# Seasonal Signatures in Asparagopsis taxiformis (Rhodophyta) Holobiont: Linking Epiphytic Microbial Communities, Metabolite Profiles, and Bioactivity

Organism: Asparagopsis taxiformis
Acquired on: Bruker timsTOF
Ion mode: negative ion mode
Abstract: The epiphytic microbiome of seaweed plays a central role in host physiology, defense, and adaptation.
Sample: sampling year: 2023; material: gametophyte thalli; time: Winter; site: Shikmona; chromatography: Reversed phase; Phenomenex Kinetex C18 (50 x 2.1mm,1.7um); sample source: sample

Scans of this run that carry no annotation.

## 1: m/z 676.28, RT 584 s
126.91 (100)

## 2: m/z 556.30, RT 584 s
126.90 (100)

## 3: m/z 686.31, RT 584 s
126.90 (13)
264.99 (7)
285.00 (5)
312.27 (5)
312.29 (100)
313.29 (11)
391.03 (4)
456.27 (10)
456.27 (10)
476.28 (9)
496.29 (10)
497.29 (8)
516.29 (20)
519.44 (6)
540.27 (5)
641.55 (5)
641.57 (20)
642.58 (6)

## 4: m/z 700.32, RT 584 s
216.99 (2)
264.99 (3)
305.00 (6)
312.29 (100)
313.29 (22)
314.29 (3)
369.30 (2)
436.26 (3)
456.27 (10)
476.27 (14)
477.28 (7)
496.28 (10)
497.29 (4)
516.29 (14)
517.29 (6)
540.27 (5)
641.57 (16)
642.58 (8)

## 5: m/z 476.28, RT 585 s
155.07 (38)
474.39 (100)

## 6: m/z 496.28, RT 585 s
363.19 (100)
366.18 (20)
417.29 (15)
433.26 (44)
434.27 (32)
435.26 (14)
436.30 (15)

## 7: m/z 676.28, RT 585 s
126.90 (100)

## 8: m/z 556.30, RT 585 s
255.23 (100)
476.28 (69)

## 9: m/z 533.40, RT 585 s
126.91 (14)
219.08 (3)
292.26 (3)
453.04 (3)
473.38 (100)
474.39 (35)
475.38 (8)
475.39 (8)
531.31 (3)
533.35 (8)

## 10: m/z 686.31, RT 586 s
126.91 (14)
134.90 (7)
159.92 (4)
312.29 (100)
313.30 (18)
436.26 (5)
456.27 (11)
476.28 (14)
477.27 (6)
483.38 (5)
496.28 (7)
497.29 (5)
516.29 (8)
517.29 (6)
540.26 (6)
560.29 (5)
641.57 (37)
642.57 (10)

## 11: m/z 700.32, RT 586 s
305.00 (6)
312.29 (100)
313.29 (26)
314.30 (2)
369.30 (2)
426.28 (2)
436.26 (4)
456.27 (9)
457.27 (3)
476.28 (16)
477.28 (5)
496.28 (17)
497.28 (4)
516.29 (14)
517.29 (3)
540.27 (4)
641.57 (15)
642.57 (5)

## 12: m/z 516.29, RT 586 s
126.90 (65)
244.04 (47)
436.26 (100)

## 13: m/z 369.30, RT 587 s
138.01 (100)

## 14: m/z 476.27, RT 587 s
416.25 (100)

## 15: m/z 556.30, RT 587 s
126.91 (100)
556.06 (87)

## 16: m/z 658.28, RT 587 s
116.93 (23)
126.91 (100)
278.19 (26)
312.29 (59)
321.00 (30)
611.34 (37)

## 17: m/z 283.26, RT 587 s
282.25 (12)
283.26 (100)

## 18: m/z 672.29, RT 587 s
126.91 (20)
282.28 (41)
284.26 (100)
285.26 (16)
448.25 (13)
488.25 (15)

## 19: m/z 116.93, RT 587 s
100.93 (75)
116.93 (100)

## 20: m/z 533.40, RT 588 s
126.90 (10)
473.38 (100)
474.39 (31)
475.39 (8)
533.35 (4)

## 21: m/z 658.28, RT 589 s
126.91 (91)
312.29 (100)

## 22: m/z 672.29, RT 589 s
126.91 (14)
282.28 (21)
283.28 (9)
284.26 (100)
285.26 (41)
343.27 (8)
428.24 (10)
448.24 (25)
468.25 (12)
488.26 (16)

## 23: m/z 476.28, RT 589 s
474.39 (100)

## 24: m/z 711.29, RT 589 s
443.16 (49)
711.29 (100)

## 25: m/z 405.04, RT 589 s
405.29 (100)

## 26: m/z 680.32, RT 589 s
126.90 (100)

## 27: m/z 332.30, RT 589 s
126.90 (98)
313.28 (100)

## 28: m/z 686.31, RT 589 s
126.90 (9)
298.27 (6)
312.29 (100)
313.30 (18)
476.27 (15)
478.28 (5)
496.28 (16)
497.29 (6)
516.29 (16)
517.26 (5)
540.27 (12)
571.85 (5)
641.57 (19)
642.58 (8)

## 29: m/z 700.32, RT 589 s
264.99 (4)
285.00 (3)
305.00 (2)
312.29 (100)
313.30 (21)
426.28 (2)
436.27 (4)
456.27 (8)
457.27 (3)
476.27 (16)
477.28 (4)
496.28 (12)
497.29 (3)
516.29 (13)
517.29 (3)
540.27 (3)
641.57 (15)
642.58 (5)

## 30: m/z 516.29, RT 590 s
126.90 (100)
473.37 (83)
476.27 (79)

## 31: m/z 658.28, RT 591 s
126.90 (50)
284.26 (100)
312.29 (34)
313.29 (78)
513.25 (41)

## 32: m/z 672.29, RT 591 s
126.91 (10)
282.28 (19)
284.26 (100)
285.27 (14)
285.30 (7)
428.24 (5)
448.25 (15)
449.25 (12)
468.24 (13)
468.26 (7)
469.25 (5)
489.26 (10)
512.24 (8)

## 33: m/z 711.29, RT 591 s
126.90 (100)
443.17 (54)
711.29 (78)

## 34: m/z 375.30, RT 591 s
199.08 (100)

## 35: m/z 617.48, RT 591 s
126.90 (73)
280.98 (15)
283.26 (89)
284.27 (30)
285.27 (17)
335.97 (14)
363.18 (100)
364.19 (44)
365.19 (19)
531.37 (55)
532.37 (60)
533.37 (23)
601.45 (87)
602.45 (55)
617.48 (47)

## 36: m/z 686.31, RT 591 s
126.90 (6)
216.99 (5)
285.00 (10)
305.01 (9)
312.29 (100)
312.32 (5)
313.29 (18)
426.28 (8)
476.26 (11)
477.28 (13)
496.27 (7)
497.28 (5)
516.29 (12)
540.27 (5)
641.57 (19)
642.57 (7)
642.58 (6)

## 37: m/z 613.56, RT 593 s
283.26 (100)
284.27 (17)
534.35 (2)

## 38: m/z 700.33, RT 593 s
264.99 (5)
285.00 (2)
305.00 (9)
312.29 (100)
313.29 (14)
314.30 (2)
436.26 (3)
456.27 (11)
457.27 (3)
476.28 (18)
477.28 (5)
496.28 (14)
497.29 (5)
516.29 (14)
517.29 (6)
540.27 (4)
641.57 (28)
642.58 (6)

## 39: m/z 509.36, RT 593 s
126.90 (100)
509.26 (82)

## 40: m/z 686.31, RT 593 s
126.91 (7)
262.72 (6)
283.27 (12)
305.00 (6)
312.29 (100)
313.29 (19)
395.24 (9)
416.26 (7)
456.27 (8)
476.26 (6)
476.28 (8)
477.28 (6)
496.28 (22)
497.29 (6)
516.29 (12)
540.27 (7)
641.57 (33)
642.58 (8)

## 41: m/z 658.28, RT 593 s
112.98 (18)
126.91 (100)
312.29 (32)
313.30 (18)
314.29 (17)
368.24 (25)
611.33 (25)

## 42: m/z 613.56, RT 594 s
126.91 (1)
283.26 (100)
284.27 (22)
285.27 (1)
533.35 (1)
534.36 (1)

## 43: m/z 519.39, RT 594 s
126.91 (12)
473.39 (100)
474.39 (41)
475.39 (10)

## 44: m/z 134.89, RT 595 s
134.90 (100)

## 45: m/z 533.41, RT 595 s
126.91 (7)
387.28 (3)
457.35 (3)
473.26 (2)
473.39 (100)
474.39 (47)
475.38 (11)
533.36 (4)

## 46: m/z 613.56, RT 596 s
139.99 (1)
240.74 (1)
283.26 (100)
284.09 (1)
284.27 (14)
456.76 (1)
533.35 (3)
534.35 (4)

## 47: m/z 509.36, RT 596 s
363.19 (96)
509.26 (100)

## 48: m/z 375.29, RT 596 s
329.29 (100)

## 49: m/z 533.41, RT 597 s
126.91 (6)
219.09 (2)
387.27 (2)
473.39 (100)
473.54 (1)
474.39 (25)
475.39 (5)
533.35 (4)

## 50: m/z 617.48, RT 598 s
126.91 (36)
283.26 (56)
284.27 (39)
285.27 (23)
363.18 (100)
364.19 (30)
365.18 (21)
531.38 (93)
532.37 (56)
560.17 (21)
601.45 (94)
602.46 (38)
603.45 (26)
617.48 (43)

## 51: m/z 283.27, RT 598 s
218.30 (1)
265.25 (1)
283.23 (1)
283.26 (100)
283.28 (1)

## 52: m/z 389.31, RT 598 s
329.29 (100)

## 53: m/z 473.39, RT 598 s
473.30 (22)
473.38 (100)

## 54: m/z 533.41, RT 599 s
126.90 (8)
219.09 (4)
387.29 (2)
473.39 (100)
474.39 (30)
475.36 (3)
475.39 (10)
533.35 (5)

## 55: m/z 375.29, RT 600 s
112.99 (100)

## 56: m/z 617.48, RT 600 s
126.91 (23)
283.26 (33)
284.27 (24)
285.27 (15)
363.19 (100)
364.19 (28)
365.18 (19)
531.37 (74)
532.37 (49)
533.37 (23)
581.40 (12)
601.45 (53)
602.46 (60)
603.45 (20)
617.48 (30)

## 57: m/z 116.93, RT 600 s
100.93 (25)
116.93 (100)

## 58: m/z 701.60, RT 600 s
126.90 (9)
283.27 (4)
305.00 (10)
312.29 (91)
313.30 (16)
314.30 (4)
325.01 (3)
456.27 (6)
476.28 (20)
477.28 (4)
496.28 (13)
497.29 (5)
516.29 (13)
517.29 (4)
580.29 (6)
641.57 (100)
642.58 (49)
643.57 (13)

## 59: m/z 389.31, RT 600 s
329.29 (100)
330.29 (52)

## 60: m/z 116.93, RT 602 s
100.93 (49)
116.93 (100)

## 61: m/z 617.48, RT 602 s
126.90 (9)
283.26 (12)
284.26 (12)
284.27 (9)
285.27 (10)
363.19 (49)
364.19 (12)
531.37 (100)
532.38 (40)
533.37 (14)
581.40 (15)
601.45 (50)
602.45 (31)
603.46 (18)
617.49 (28)

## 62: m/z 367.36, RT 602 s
126.91 (29)
306.20 (24)
307.19 (26)
367.36 (100)

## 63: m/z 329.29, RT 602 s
221.16 (6)
236.11 (4)
283.26 (31)
284.26 (5)
295.24 (5)
311.28 (10)
312.28 (5)
313.25 (5)
314.26 (3)
329.29 (100)

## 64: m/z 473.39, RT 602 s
473.28 (10)
473.39 (100)

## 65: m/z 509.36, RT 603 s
126.90 (100)
214.84 (71)
509.26 (59)

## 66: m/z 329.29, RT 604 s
236.11 (3)
283.26 (15)
284.27 (3)
311.27 (3)
311.28 (6)
312.28 (4)
313.26 (15)
329.29 (100)

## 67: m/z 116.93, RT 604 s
100.93 (27)
116.93 (100)

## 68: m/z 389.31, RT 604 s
329.29 (100)

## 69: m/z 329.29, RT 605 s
283.26 (10)
284.27 (4)
311.28 (5)
313.26 (19)
314.26 (3)
329.29 (100)

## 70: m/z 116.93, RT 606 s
100.93 (50)
116.93 (100)

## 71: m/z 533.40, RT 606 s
126.91 (3)
219.09 (2)
387.28 (4)
457.35 (2)
473.35 (1)
473.39 (100)
474.35 (1)
474.39 (40)
474.64 (2)
475.39 (10)
533.35 (6)

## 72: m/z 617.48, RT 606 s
126.91 (33)
283.27 (12)
363.19 (100)
364.19 (22)
531.37 (85)
532.37 (48)
601.45 (87)
602.45 (21)
617.48 (44)

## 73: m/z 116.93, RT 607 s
100.93 (40)
116.93 (100)

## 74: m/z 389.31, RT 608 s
329.29 (100)
